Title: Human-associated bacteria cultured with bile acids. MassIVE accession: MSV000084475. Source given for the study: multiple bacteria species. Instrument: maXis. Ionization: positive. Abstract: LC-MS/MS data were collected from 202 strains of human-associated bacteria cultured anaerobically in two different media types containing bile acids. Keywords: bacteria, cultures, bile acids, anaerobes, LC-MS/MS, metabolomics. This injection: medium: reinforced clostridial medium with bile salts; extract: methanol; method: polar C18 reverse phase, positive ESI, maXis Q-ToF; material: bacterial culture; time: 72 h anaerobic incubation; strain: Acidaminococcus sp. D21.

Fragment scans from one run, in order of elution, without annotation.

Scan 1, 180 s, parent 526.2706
(120.0819 14)
(155.0824 17)
(216.1209 13)
(217.1339 32)
(229.1554 100)
(245.1310 25)
(286.1745 11)
(313.1553 15)
(341.1492 20)
(343.1646 30)
(361.1751 19)
(383.2302 18)
(389.1765 12)
(399.2006 16)

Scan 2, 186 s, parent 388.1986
(84.0818 27)
(171.1495 100)
(177.1007 29)
(316.0935 13)
(320.1478 30)
(342.1863 12)
(346.6692 23)
(347.1716 23)
(360.1607 19)
(361.1667 12)
(361.6604 27)
(368.6709 57)
(369.1690 16)
(370.1741 13)

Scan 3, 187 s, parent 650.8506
(173.1271 20)
(183.1491 11)
(201.1228 28)
(213.0865 9)
(230.1138 100)
(231.1167 15)
(235.1411 6)
(300.1925 24)
(337.2231 22)
(365.2216 17)
(399.2040 8)
(581.3413 6)
(594.3287 15)
(609.3409 10)

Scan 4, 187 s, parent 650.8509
(86.0978 6)
(155.0827 6)
(173.1290 16)
(183.1499 9)
(201.1235 27)
(213.0861 7)
(230.1143 100)
(231.1156 9)
(252.1337 6)
(300.1907 28)
(337.2236 19)
(365.2174 22)
(594.3234 15)
(595.3294 6)

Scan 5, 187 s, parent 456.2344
(91.0581 6)
(118.0830 5)
(132.0998 6)
(136.0751 100)
(137.0774 9)
(229.1532 12)
(235.1436 24)
(236.1481 8)
(291.1569 7)
(320.1389 6)
(325.1670 6)
(383.2245 9)
(405.2188 8)
(439.1989 7)

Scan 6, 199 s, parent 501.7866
(86.0959 13)
(120.0836 14)
(127.0890 10)
(136.0754 24)
(185.1645 42)
(213.1589 15)
(217.1343 31)
(229.1547 100)
(230.1581 15)
(245.1296 16)
(286.1737 24)
(383.2312 16)
(384.2282 12)
(399.1984 21)

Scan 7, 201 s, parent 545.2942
(155.0797 24)
(173.1277 94)
(201.1218 43)
(211.1081 23)
(229.1592 100)
(230.1588 48)
(245.1293 26)
(286.1733 36)
(300.1959 29)
(383.2375 31)
(384.2292 24)
(399.2036 41)
(446.2520 19)
(485.2151 21)

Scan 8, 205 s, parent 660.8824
(197.1285 19)
(199.1057 22)
(227.1023 51)
(229.1176 16)
(247.1307 9)
(296.1974 35)
(326.1698 9)
(342.1808 11)
(344.1807 100)
(345.1832 27)
(395.2701 14)
(455.2641 20)
(583.3262 28)
(584.3252 11)

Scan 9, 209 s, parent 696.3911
(200.1395 45)
(201.1240 15)
(215.1386 20)
(245.1128 100)
(261.1573 17)
(308.2012 18)
(342.1848 39)
(360.2053 22)
(427.2787 15)
(441.7154 11)
(455.2669 22)
(467.2725 22)
(523.9947 12)
(583.3368 13)

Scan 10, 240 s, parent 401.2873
(115.9608 14)
(123.0425 5)
(145.9996 6)
(183.1124 6)
(214.9167 8)
(223.1471 5)
(245.9384 9)
(284.9755 7)
(290.0121 5)
(290.9802 6)
(305.0415 7)
(316.9486 7)
(320.1304 5)
(401.2846 100)

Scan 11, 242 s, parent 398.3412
(133.9735 11)
(140.0079 11)
(140.0692 12)
(171.1494 10)
(178.1336 11)
(193.0514 8)
(204.9682 8)
(206.9621 8)
(230.9847 11)
(292.9322 8)
(327.0985 10)
(344.9023 10)
(374.9581 9)
(398.3422 100)

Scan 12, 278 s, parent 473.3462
(80.9463 9)
(84.0821 8)
(135.0016 7)
(152.0770 6)
(157.0102 6)
(164.0945 8)
(254.0882 13)
(298.9638 7)
(325.0914 7)
(349.0117 8)
(431.2178 6)
(431.2705 7)
(471.3449 9)
(473.3450 100)

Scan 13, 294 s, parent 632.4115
(337.2563 3)
(355.2647 100)
(356.2670 31)
(373.2732 25)
(374.2751 5)
(410.7594 4)
(428.2714 3)
(431.2778 28)
(432.2746 5)
(447.2430 18)
(448.2456 7)
(465.2524 28)
(466.2555 11)
(483.2638 4)

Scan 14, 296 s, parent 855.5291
(244.1330 8)
(431.2760 10)
(447.2443 22)
(448.2447 21)
(453.2620 9)
(465.2567 33)
(466.2545 14)
(467.2618 14)
(469.2701 11)
(483.2596 12)
(484.2630 19)
(508.2030 10)
(639.2740 8)
(855.5327 100)

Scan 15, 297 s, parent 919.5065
(431.2827 20)
(432.2776 13)
(453.2591 33)
(505.2061 14)
(511.2215 100)
(512.2314 24)
(513.2148 16)
(528.2244 13)
(651.3994 15)
(718.8265 13)
(877.5102 22)
(878.5229 18)
(884.5378 25)
(919.5123 14)

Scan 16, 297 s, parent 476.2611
(199.1530 15)
(300.1644 14)
(304.1618 17)
(337.2455 13)
(355.2620 100)
(356.2638 23)
(431.2787 13)
(432.2795 62)
(433.2572 17)
(435.2491 18)
(447.2440 59)
(448.2445 18)
(465.2477 71)
(466.2437 20)

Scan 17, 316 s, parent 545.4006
(82.9448 8)
(96.0458 5)
(138.0615 5)
(190.9247 4)
(248.8774 5)
(251.0041 5)
(292.8848 6)
(300.2197 5)
(329.0314 5)
(373.1055 6)
(453.2581 6)
(463.2463 6)
(493.9994 4)
(545.4037 100)

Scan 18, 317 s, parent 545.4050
(90.9755 3)
(128.0691 2)
(158.9602 3)
(180.9254 3)
(191.9910 2)
(266.9257 3)
(278.9719 2)
(301.2123 3)
(304.1612 4)
(328.8070 3)
(409.8356 2)
(441.1778 2)
(499.9785 2)
(545.4000 100)

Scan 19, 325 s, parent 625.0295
(477.9894 4)
(540.0065 11)
(558.0193 4)
(622.0294 100)
(623.0293 16)

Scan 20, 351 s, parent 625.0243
(393.9747 4)
(455.9869 3)
(477.9899 5)
(540.0063 13)
(558.0164 5)
(622.0292 100)
(623.0339 16)

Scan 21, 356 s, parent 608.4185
(195.1407 5)
(215.1778 4)
(243.2101 5)
(339.2701 7)
(357.2797 100)
(358.2822 30)
(359.2796 5)
(403.2710 7)
(412.7737 4)
(431.2489 11)
(432.2518 4)
(449.2572 30)
(450.2616 8)
(467.2667 17)

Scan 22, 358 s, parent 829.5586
(415.2824 8)
(416.2871 6)
(433.2888 3)
(436.2805 4)
(437.1924 23)
(437.2639 100)
(438.1900 8)
(438.2652 31)
(439.2735 4)
(455.2790 6)
(635.3876 4)
(635.8804 4)
(829.5587 23)

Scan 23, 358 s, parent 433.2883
(81.0713 12)
(109.1010 15)
(135.1196 8)
(229.1967 17)
(247.1651 9)
(261.1814 8)
(302.2180 10)
(339.2705 9)
(357.2798 95)
(358.2845 19)
(395.2292 41)
(413.2359 71)
(414.2426 8)
(431.2466 100)

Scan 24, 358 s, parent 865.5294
(80.9491 12)
(82.9464 6)
(226.9528 3)
(415.2778 4)
(437.2640 33)
(437.8960 3)
(438.2648 5)
(450.2660 4)
(471.2354 4)
(473.2411 100)
(474.2414 25)
(475.2344 25)
(476.2422 6)
(627.8821 3)

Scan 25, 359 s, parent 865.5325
(80.9478 5)
(346.6742 5)
(415.2849 5)
(437.2633 22)
(438.2641 6)
(473.2405 100)
(474.2500 25)
(475.2418 20)
(476.2384 10)
(547.2097 5)
(547.4034 4)
(729.1349 4)
(786.7980 5)
(823.5617 5)

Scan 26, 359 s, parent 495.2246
(142.0506 10)
(155.0109 11)
(231.0990 10)
(311.2553 11)
(345.0719 12)
(357.1549 10)
(398.2731 15)
(431.2489 13)
(437.1089 11)
(437.2707 100)
(438.2668 27)
(439.2544 11)
(449.2633 16)
(495.2213 13)

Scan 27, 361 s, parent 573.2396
(86.0983 9)
(128.9536 8)
(180.9016 7)
(216.9203 8)
(342.1253 7)
(342.9326 8)
(434.9200 7)
(437.2666 100)
(438.2669 41)
(438.3088 8)
(449.2625 8)
(462.2484 9)
(470.4411 14)
(505.2511 15)

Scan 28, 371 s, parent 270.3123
(102.1259 14)
(106.0484 4)
(137.0639 6)
(186.2218 27)
(189.1428 7)
(208.1040 5)
(233.0470 5)
(254.2438 8)
(270.3160 100)

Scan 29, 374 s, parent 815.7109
(104.1067 9)
(128.9544 14)
(184.0727 100)
(185.0705 9)
(200.9538 19)
(270.9039 10)
(320.8564 11)
(336.9254 15)
(388.8753 9)
(462.9114 12)
(627.0331 10)
(727.2103 12)
(764.7803 11)
(776.2681 10)

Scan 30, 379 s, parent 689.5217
(211.1691 8)
(218.9258 12)
(226.8775 8)
(251.1284 10)
(274.9885 9)
(289.1760 10)
(302.9102 8)
(331.0793 9)
(343.1158 8)
(358.9808 10)
(386.7613 12)
(421.2130 10)
(437.1945 14)
(689.5176 100)

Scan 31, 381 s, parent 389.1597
(91.0552 31)
(179.0592 7)
(211.0211 11)
(212.0271 10)
(213.1646 14)
(228.1815 7)
(229.0351 45)
(247.0450 100)
(249.0383 9)
(269.0468 12)
(287.0561 21)
(305.0674 27)
(323.0750 38)
(325.0689 8)

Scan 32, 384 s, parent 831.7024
(122.9453 8)
(125.0032 18)
(127.1490 8)
(164.9934 8)
(174.9553 7)
(184.0724 100)
(185.0825 12)
(186.0814 9)
(217.0927 9)
(226.9474 9)
(228.2596 12)
(332.9178 12)
(504.0540 8)
(778.5952 11)

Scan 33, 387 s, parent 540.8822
(91.0399 11)
(119.0845 8)
(158.9615 8)
(184.8881 9)
(186.8836 7)
(186.9083 8)
(200.9518 100)
(203.0590 8)
(256.2600 10)
(268.9427 9)
(310.9323 10)
(327.2478 9)
(336.9212 15)
(537.3332 7)

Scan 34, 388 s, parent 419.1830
(82.9452 12)
(129.1045 9)
(141.0663 8)
(146.9826 31)
(154.9767 8)
(158.9595 15)
(175.0309 9)
(222.0777 8)
(226.9527 9)
(273.1215 9)
(285.1137 17)
(321.1341 13)
(397.2218 8)
(419.1856 100)

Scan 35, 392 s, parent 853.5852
(158.9621 16)
(184.0729 16)
(200.9580 11)
(226.9524 29)
(310.9302 16)
(315.1982 12)
(345.0063 12)
(374.9017 14)
(378.9107 11)
(587.1853 20)
(668.6547 13)
(670.6112 11)
(794.6070 22)
(853.5875 100)

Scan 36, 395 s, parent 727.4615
(120.9894 9)
(149.1015 8)
(159.9636 9)
(216.9232 11)
(226.9514 10)
(282.9875 10)
(320.8647 15)
(388.8639 9)
(404.8981 9)
(456.8253 9)
(496.2218 10)
(548.8512 11)
(633.2557 9)
(727.4617 100)

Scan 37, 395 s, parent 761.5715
(90.9770 22)
(158.9663 14)
(184.0722 64)
(200.9612 11)
(216.9176 12)
(226.9502 13)
(227.0744 9)
(337.3157 10)
(350.8168 14)
(405.1373 10)
(418.9989 9)
(598.8704 11)
(713.3566 9)
(761.5735 100)

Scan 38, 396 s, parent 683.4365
(80.9484 8)
(148.9331 7)
(184.8911 10)
(216.9213 12)
(239.1889 9)
(310.8293 7)
(322.8835 11)
(330.2487 7)
(369.1671 7)
(499.1575 9)
(551.3855 9)
(657.8552 7)
(677.8516 7)
(683.4314 100)

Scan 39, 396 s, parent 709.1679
(128.9522 12)
(200.9529 21)
(226.9502 9)
(266.8672 11)
(437.1968 9)
(495.7626 9)
(520.7838 9)
(552.8611 9)
(566.4816 10)
(661.3928 10)
(706.3961 11)
(707.1644 100)
(707.4600 15)
(709.1674 23)

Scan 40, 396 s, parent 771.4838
(158.9630 12)
(184.0738 23)
(226.9506 100)
(257.1503 9)
(282.2857 10)
(320.8661 20)
(371.1606 10)
(377.2385 9)
(430.9173 18)
(504.8752 10)
(530.8709 9)
(582.3571 9)
(768.3300 9)
(771.4852 64)

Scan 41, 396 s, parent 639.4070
(83.0619 4)
(174.9552 4)
(200.0956 5)
(200.9499 12)
(202.0761 4)
(217.0941 4)
(226.9496 14)
(336.9286 6)
(364.8893 4)
(385.1562 4)
(437.2504 4)
(593.3579 5)
(607.3870 5)
(639.4048 100)

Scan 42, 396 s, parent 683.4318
(171.1101 9)
(175.1452 9)
(240.1401 9)
(297.0758 10)
(346.7786 13)
(355.2598 8)
(360.0320 8)
(361.0307 9)
(367.3069 6)
(414.7807 7)
(455.2776 8)
(530.8709 7)
(681.4237 9)
(683.4301 100)

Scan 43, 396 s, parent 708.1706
(162.0771 12)
(186.0777 14)
(193.0719 14)
(222.1291 15)
(305.2321 12)
(352.8423 14)
(373.2057 14)
(378.9190 31)
(392.8183 12)
(481.1812 15)
(487.8128 12)
(594.8000 17)
(647.5349 13)
(708.1734 100)

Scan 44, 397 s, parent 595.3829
(90.9772 12)
(111.1181 7)
(158.9664 8)
(184.8888 12)
(200.9532 7)
(243.1213 7)
(252.8792 18)
(312.3399 10)
(320.8639 24)
(490.9537 8)
(577.3286 9)
(592.3763 9)
(592.4191 11)
(595.3798 100)

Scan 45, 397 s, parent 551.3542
(90.9763 8)
(128.9518 5)
(136.0745 6)
(184.0749 13)
(239.1712 8)
(276.9110 6)
(327.9704 6)
(338.1822 6)
(345.2358 6)
(346.2468 6)
(348.8862 5)
(384.3117 5)
(456.2784 11)
(551.3550 100)

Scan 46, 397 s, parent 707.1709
(125.0036 9)
(173.0979 7)
(184.0769 13)
(184.8887 18)
(200.9510 7)
(226.9542 7)
(313.9768 7)
(326.9179 8)
(346.7925 7)
(428.2123 7)
(430.8412 9)
(437.1983 9)
(676.8590 11)
(707.1675 100)

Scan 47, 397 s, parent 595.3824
(140.9630 16)
(171.0691 12)
(184.8895 21)
(200.9536 12)
(226.9504 21)
(242.8522 13)
(244.1544 13)
(252.8776 25)
(269.0465 11)
(293.1717 13)
(309.3316 11)
(321.8656 15)
(346.7872 13)
(595.3786 100)

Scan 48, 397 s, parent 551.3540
(90.9752 9)
(128.9575 5)
(144.9245 6)
(216.9428 5)
(227.1569 5)
(303.1576 6)
(356.3239 8)
(358.1279 5)
(413.0919 8)
(465.2495 5)
(515.2641 7)
(548.4985 6)
(548.8298 8)
(551.3533 100)

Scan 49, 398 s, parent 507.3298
(121.0284 5)
(123.0339 5)
(128.9530 13)
(142.0630 6)
(155.0664 7)
(184.8891 29)
(185.8885 6)
(200.9545 6)
(243.1307 7)
(381.1884 5)
(411.0981 4)
(437.2562 4)
(505.3323 5)
(507.3269 100)

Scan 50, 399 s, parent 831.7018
(90.9757 4)
(124.9991 16)
(184.0738 100)
(184.1124 4)
(216.9382 4)
(226.9516 22)
(355.2624 6)
(431.9204 4)
(479.9567 4)
(654.6110 4)
(689.6433 11)
(692.6314 4)
(730.9755 4)
(778.6099 4)

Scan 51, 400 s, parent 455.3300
(158.9655 26)
(182.8991 46)
(184.0541 20)
(184.8907 100)
(201.1693 23)
(202.8991 25)
(216.0583 28)
(222.1283 20)
(251.0818 20)
(252.8781 20)
(329.1910 21)
(349.7881 31)
(364.2388 35)
(453.2649 21)

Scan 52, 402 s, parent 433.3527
(90.9768 100)
(91.0762 6)
(91.9792 7)
(128.9553 7)
(158.9633 40)
(159.9720 10)
(177.0246 9)
(184.8903 42)
(208.1152 6)
(226.9519 22)
(252.8762 8)
(281.1520 9)
(318.8442 7)
(419.2426 7)

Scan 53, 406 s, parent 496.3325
(90.9775 50)
(99.1191 11)
(158.0311 12)
(158.0687 12)
(158.9618 100)
(184.8855 16)
(223.0937 13)
(226.9516 92)
(242.8482 11)
(244.8482 15)
(295.1789 10)
(300.8961 14)
(358.8363 14)
(494.2818 17)

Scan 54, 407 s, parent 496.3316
(83.0597 8)
(90.9755 18)
(158.9640 61)
(226.1873 9)
(226.9521 100)
(285.1774 8)
(311.8338 10)
(354.0803 10)
(403.7893 9)
(433.2351 10)
(437.3155 12)
(493.2304 17)
(494.2726 11)
(496.3287 92)

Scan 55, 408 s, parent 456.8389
(184.8910 7)
(196.9196 5)
(202.9020 7)
(212.1948 8)
(227.1976 5)
(252.8902 12)
(252.9699 6)
(266.1727 6)
(350.1615 5)
(351.3806 7)
(398.1096 6)
(403.2068 6)
(454.3821 7)
(455.3350 100)

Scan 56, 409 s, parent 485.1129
(90.9791 12)
(128.9522 10)
(135.0385 9)
(158.9615 21)
(224.1412 11)
(226.9517 12)
(228.2274 13)
(283.1532 10)
(285.2435 13)
(437.2498 11)
(441.1959 13)
(482.4571 9)
(482.4890 10)
(485.1073 100)

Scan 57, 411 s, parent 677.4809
(90.9764 6)
(158.9592 9)
(200.9519 100)
(201.9517 11)
(226.9534 8)
(336.9253 34)
(345.2352 8)
(389.2139 7)
(404.9175 8)
(405.9221 8)
(472.8956 8)
(582.8869 7)
(617.1755 7)
(677.4796 22)

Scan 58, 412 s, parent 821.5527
(125.0052 14)
(158.9645 12)
(184.0749 100)
(185.0788 21)
(200.9535 15)
(226.9476 8)
(252.8695 10)
(352.8987 9)
(420.8988 10)
(430.9089 8)
(479.2020 10)
(641.5995 8)
(764.5943 11)
(821.5511 86)

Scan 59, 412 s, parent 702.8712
(82.9489 5)
(90.9781 9)
(108.9930 7)
(158.9654 22)
(226.8769 4)
(226.9509 100)
(354.8071 7)
(362.9260 25)
(377.2636 6)
(430.8405 7)
(435.1787 5)
(633.0149 5)
(666.3736 5)
(699.6703 5)

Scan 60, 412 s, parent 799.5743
(184.0742 58)
(201.1655 12)
(226.9491 29)
(252.8731 13)
(264.9247 18)
(320.8615 43)
(335.1503 14)
(355.2620 100)
(356.2628 21)
(388.8479 18)
(689.2852 13)
(698.6005 15)
(714.8320 12)
(780.6231 12)

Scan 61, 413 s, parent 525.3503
(184.8865 17)
(185.8881 8)
(190.9142 9)
(206.9297 8)
(252.8733 32)
(255.2361 7)
(256.0199 8)
(283.2614 9)
(284.8146 10)
(291.1000 8)
(320.8659 19)
(486.9694 8)
(522.6003 9)
(525.3510 100)

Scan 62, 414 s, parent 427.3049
(82.0632 11)
(90.9765 67)
(132.0561 11)
(138.1262 11)
(158.9636 100)
(171.0591 9)
(207.0191 11)
(226.9510 16)
(232.2098 12)
(242.8439 15)
(309.1358 9)
(342.1523 11)
(402.9904 9)
(427.3033 83)

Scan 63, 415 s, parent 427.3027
(90.9770 52)
(135.0445 5)
(158.9644 41)
(179.0687 5)
(189.0176 10)
(191.1849 5)
(193.0110 5)
(205.1982 6)
(218.9114 8)
(226.9488 11)
(277.1299 5)
(311.3035 5)
(327.0482 5)
(427.3004 100)

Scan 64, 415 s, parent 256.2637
(82.0648 6)
(84.0887 6)
(95.0841 4)
(97.0996 6)
(102.0934 8)
(116.1060 13)
(130.1165 7)
(148.0812 6)
(177.1608 5)
(183.1124 6)
(188.0229 5)
(200.2036 6)
(237.1096 4)
(256.2665 100)

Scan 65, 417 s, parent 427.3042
(90.9772 75)
(152.0249 7)
(158.9642 45)
(170.9797 5)
(184.8855 11)
(214.1811 8)
(226.9515 18)
(242.8511 7)
(297.1223 5)
(301.2909 6)
(319.2980 5)
(425.2245 5)
(425.2893 6)
(427.3047 100)

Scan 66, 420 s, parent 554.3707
(90.9768 16)
(158.9643 16)
(176.0656 8)
(216.9215 30)
(238.9131 7)
(283.2602 10)
(311.3000 14)
(352.8030 7)
(352.9017 13)
(418.9930 8)
(540.8026 6)
(551.3513 10)
(551.6451 12)
(554.3707 100)

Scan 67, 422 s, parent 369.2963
(86.0944 12)
(128.9532 4)
(184.8882 15)
(212.2379 5)
(215.0645 5)
(291.2888 4)
(299.1214 4)
(338.2985 7)
(367.2735 4)
(369.2950 100)

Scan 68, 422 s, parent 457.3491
(114.0411 6)
(119.0858 4)
(128.9555 4)
(132.9923 5)
(135.0112 5)
(184.8882 23)
(184.9451 3)
(202.8957 4)
(206.0323 4)
(252.8726 7)
(387.2427 4)
(454.2455 3)
(455.3091 6)
(457.3479 100)
